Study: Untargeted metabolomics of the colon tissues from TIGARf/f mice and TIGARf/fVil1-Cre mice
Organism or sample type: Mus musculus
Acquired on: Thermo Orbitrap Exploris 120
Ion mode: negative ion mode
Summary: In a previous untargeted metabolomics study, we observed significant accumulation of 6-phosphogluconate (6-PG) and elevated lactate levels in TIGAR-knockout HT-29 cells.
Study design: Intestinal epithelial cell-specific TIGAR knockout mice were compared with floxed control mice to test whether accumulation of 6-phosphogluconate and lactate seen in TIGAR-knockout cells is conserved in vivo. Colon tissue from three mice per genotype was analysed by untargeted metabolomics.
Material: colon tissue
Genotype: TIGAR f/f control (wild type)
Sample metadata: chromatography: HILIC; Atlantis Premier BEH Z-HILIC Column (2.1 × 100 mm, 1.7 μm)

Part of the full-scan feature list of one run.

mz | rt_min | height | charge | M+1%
71.014 | 3.52 | 1.2e6 | - | -
142.051 | 3.52 | 6.9e5 | - | -
96.970 | 3.52 | 6.0e5 | - | -
206.046 | 3.53 | 9.3e5 | - | -
164.072 | 3.53 | 4.5e5 | - | -
75.009 | 3.53 | 7.1e5 | - | -
154.947 | 3.53 | 4.9e5 | - | -
158.939 | 3.53 | 4.0e5 | - | -
282.252 | 3.53 | 3.4e5 | - | -
221.067 | 3.54 | 3.0e6 | 1 | 10
99.009 | 3.54 | 2.7e6 | 1 | 6
343.050 | 3.54 | 1.9e6 | 1 | 9
96.922 | 3.54 | 1.1e6 | - | -
231.099 | 3.54 | 8.6e5 | - | -
319.007 | 3.54 | 6.5e5 | - | -
465.103 | 3.54 | 3.5e5 | - | -
166.835 | 3.54 | 3.5e6 | - | -
159.905 | 3.54 | 3.5e6 | 1 | 7
173.009 | 3.54 | 2.7e6 | 1 | 8
191.020 | 3.54 | 2.2e6 | - | -
166.837 | 3.54 | 2.2e6 | - | -
142.999 | 3.54 | 1.9e6 | - | -
112.922 | 3.54 | 1.9e6 | - | -
135.895 | 3.54 | 1.7e6 | - | -
184.000 | 3.54 | 1.6e6 | - | -
131.890 | 3.54 | 1.6e6 | - | -
158.909 | 3.54 | 1.6e6 | - | -
71.014 | 3.54 | 1.5e6 | - | -
163.061 | 3.54 | 1.4e6 | - | -
361.090 | 3.54 | 1.4e6 | 1 | 15
101.024 | 3.54 | 1.3e6 | - | -
111.009 | 3.54 | 1.1e6 | - | -
241.001 | 3.54 | 1.0e6 | - | -
119.035 | 3.54 | 9.5e5 | - | -
133.014 | 3.54 | 9.1e5 | - | -
283.030 | 3.54 | 8.7e5 | - | -
131.035 | 3.54 | 7.8e5 | - | -
114.920 | 3.54 | 7.2e5 | - | -
97.004 | 3.54 | 6.7e5 | - | -
115.004 | 3.54 | 6.6e5 | - | -
104.035 | 3.54 | 6.5e5 | - | -
137.892 | 3.54 | 6.4e5 | - | -
210.842 | 3.54 | 6.4e5 | - | -
84.045 | 3.54 | 6.3e5 | - | -
276.978 | 3.54 | 5.6e5 | - | -
166.984 | 3.54 | 5.6e5 | - | -
212.104 | 3.54 | 5.4e5 | - | -
130.051 | 3.54 | 5.4e5 | - | -
150.887 | 3.54 | 5.3e5 | - | -
294.993 | 3.54 | 5.3e5 | - | -
169.832 | 3.54 | 4.9e5 | - | -
300.968 | 3.54 | 4.7e5 | - | -
342.054 | 3.54 | 4.5e5 | - | -
126.031 | 3.54 | 4.4e5 | - | -
83.014 | 3.54 | 4.4e5 | - | -
277.074 | 3.54 | 4.2e5 | - | -
72.045 | 3.54 | 4.1e5 | - | -
274.112 | 3.54 | 3.8e5 | - | -
330.131 | 3.54 | 3.7e5 | - | -
82.954 | 3.54 | 3.7e5 | - | -
270.975 | 3.54 | 3.4e5 | - | -
149.046 | 3.55 | 3.3e6 | 1 | 6
74.025 | 3.55 | 3.3e6 | - | -
140.010 | 3.55 | 2.5e6 | - | -
202.079 | 3.55 | 2.3e6 | 1 | 16
194.906 | 3.55 | 2.2e6 | - | -
168.832 | 3.55 | 1.7e6 | - | -
402.117 | 3.55 | 1.5e6 | 1 | 29
102.056 | 3.55 | 1.3e6 | - | -
268.801 | 3.55 | 1.3e6 | - | -
203.087 | 3.55 | 1.1e6 | - | -
87.009 | 3.55 | 1.1e6 | - | -
204.088 | 3.55 | 1.1e6 | 1 | 8
270.798 | 3.55 | 1.1e6 | - | -
179.056 | 3.55 | 1.0e6 | - | -
173.057 | 3.55 | 9.7e5 | - | -
103.040 | 3.55 | 9.3e5 | - | -
116.929 | 3.55 | 8.7e5 | - | -
132.900 | 3.55 | 8.7e5 | - | -
98.025 | 3.55 | 8.5e5 | - | -
112.988 | 3.55 | 7.6e5 | - | -
208.935 | 3.55 | 7.5e5 | - | -
266.804 | 3.55 | 7.4e5 | - | -
180.860 | 3.55 | 7.0e5 | - | -
244.094 | 3.55 | 6.7e5 | - | -
208.986 | 3.55 | 6.5e5 | - | -
284.078 | 3.55 | 5.9e5 | - | -
174.861 | 3.55 | 5.5e5 | - | -
208.845 | 3.55 | 5.4e5 | - | -
134.047 | 3.55 | 5.3e5 | - | -
242.968 | 3.55 | 5.3e5 | - | -
319.080 | 3.55 | 4.8e5 | - | -
177.860 | 3.55 | 4.6e5 | - | -
272.795 | 3.55 | 4.4e5 | - | -
359.124 | 3.55 | 4.4e5 | - | -
178.859 | 3.55 | 4.1e5 | - | -
210.932 | 3.55 | 4.1e5 | - | -
195.906 | 3.55 | 4.1e5 | - | -
161.009 | 3.55 | 4.1e5 | - | -
289.070 | 3.55 | 4.1e5 | - | -
283.048 | 3.55 | 3.5e5 | - | -
201.071 | 3.55 | 5.5e5 | - | -
152.884 | 3.55 | 4.9e5 | - | -
127.051 | 3.55 | 4.0e5 | - | -
212.023 | 3.55 | 3.5e5 | - | -
161.046 | 3.55 | 3.4e5 | - | -
187.072 | 3.55 | 2.5e6 | - | -
173.009 | 3.55 | 2.3e6 | - | -
114.056 | 3.55 | 1.9e6 | 1 | 9
197.808 | 3.55 | 1.3e6 | - | -
145.014 | 3.55 | 7.5e5 | - | -
185.022 | 3.55 | 6.2e5 | - | -
126.905 | 3.55 | 5.0e5 | - | -
209.949 | 3.56 | 2.7e6 | 1 | 11
87.045 | 3.56 | 9.6e5 | - | -
112.052 | 3.56 | 6.3e5 | - | -
153.869 | 3.56 | 6.2e5 | - | -
111.020 | 3.56 | 5.7e5 | - | -
195.811 | 3.56 | 8.6e5 | - | -
85.004 | 3.56 | 8.0e5 | - | -
146.966 | 3.56 | 7.5e5 | - | -
199.805 | 3.56 | 7.1e5 | - | -
155.866 | 3.56 | 4.3e5 | - | -
102.056 | 3.57 | 2.0e6 | - | -
119.947 | 3.57 | 1.0e6 | - | -
83.025 | 3.57 | 7.9e5 | - | -
217.003 | 3.57 | 4.0e5 | - | -
144.866 | 3.57 | 3.4e5 | - | -
141.017 | 3.58 | 3.0e6 | - | -
121.944 | 3.58 | 3.4e5 | - | -
112.923 | 3.58 | 1.5e6 | - | -
87.045 | 3.58 | 1.3e6 | 1 | 6
119.947 | 3.58 | 9.9e5 | - | -
130.087 | 3.58 | 6.7e5 | - | -
99.009 | 3.58 | 5.6e5 | - | -
203.023 | 3.59 | 4.5e5 | - | -
126.905 | 3.59 | 3.5e5 | - | -
92.928 | 3.60 | 8.4e5 | - | -
114.056 | 3.61 | 1.4e6 | - | -
85.004 | 3.61 | 6.5e5 | - | -
111.020 | 3.61 | 3.4e6 | 1 | 5
146.966 | 3.61 | 2.6e6 | - | -
119.947 | 3.61 | 8.4e5 | - | -
99.009 | 3.61 | 6.1e5 | - | -
102.056 | 3.62 | 7.4e5 | - | -
173.009 | 3.62 | 7.1e5 | - | -
112.923 | 3.62 | 9.8e5 | - | -
135.031 | 3.62 | 6.3e5 | - | -
202.026 | 3.62 | 4.6e5 | - | -
287.052 | 3.63 | 1.8e6 | 1 | 11
112.052 | 3.63 | 7.2e5 | - | -
116.929 | 3.63 | 3.9e5 | - | -
168.989 | 3.64 | 9.3e5 | - | -
143.991 | 3.65 | 3.5e5 | - | -
201.026 | 3.65 | 3.3e6 | - | -
103.004 | 3.65 | 7.5e5 | - | -
203.023 | 3.65 | 5.4e5 | - | -
112.052 | 3.66 | 7.2e5 | - | -
116.072 | 3.66 | 5.6e5 | - | -
116.973 | 3.66 | 3.7e5 | - | -
168.989 | 3.66 | 8.8e5 | - | -
142.999 | 3.66 | 8.0e5 | - | -
173.009 | 3.67 | 6.2e5 | - | -
367.105 | 3.67 | 5.7e5 | - | -
112.986 | 3.67 | 3.5e5 | - | -
105.019 | 3.67 | 2.0e6 | 1 | 3
103.004 | 3.67 | 1.2e6 | 1 | 4
103.040 | 3.67 | 6.4e5 | - | -
163.025 | 3.67 | 6.0e5 | 1 | 7
71.014 | 3.67 | 5.0e5 | - | -
83.025 | 3.68 | 1.0e6 | 1 | 5
156.991 | 3.68 | 3.5e6 | 1 | 19
85.004 | 3.68 | 6.2e5 | - | -
116.072 | 3.68 | 5.7e5 | - | -
134.047 | 3.68 | 4.9e5 | - | -
113.024 | 3.68 | 4.2e5 | - | -
119.017 | 3.68 | 3.5e5 | - | -
187.109 | 3.69 | 2.6e6 | 1 | 8
217.119 | 3.69 | 1.6e6 | 1 | 10
510.183 | 3.69 | 1.4e6 | 1 | 20
221.031 | 3.69 | 4.9e5 | - | -
320.997 | 3.69 | 5.4e5 | - | -
114.056 | 3.70 | 1.2e6 | - | -
112.923 | 3.70 | 6.5e5 | - | -
159.965 | 3.71 | 4.5e5 | - | -
434.948 | 3.71 | 2.3e6 | - | -
436.945 | 3.71 | 5.8e5 | - | -
338.969 | 3.71 | 4.6e5 | - | -
532.925 | 3.72 | 1.3e6 | - | -
112.052 | 3.72 | 7.6e5 | - | -
132.946 | 3.73 | 1.3e6 | - | -
728.879 | 3.73 | 1.0e6 | - | -
786.786 | 3.73 | 7.2e5 | 1 | 23
134.943 | 3.73 | 4.0e5 | - | -
428.875 | 3.73 | 3.6e5 | - | -
588.834 | 3.73 | 7.3e5 | - | -
408.911 | 3.73 | 6.3e5 | - | -
632.900 | 3.73 | 6.0e5 | - | -
924.832 | 3.73 | 4.1e5 | - | -
352.939 | 3.74 | 8.5e5 | - | -
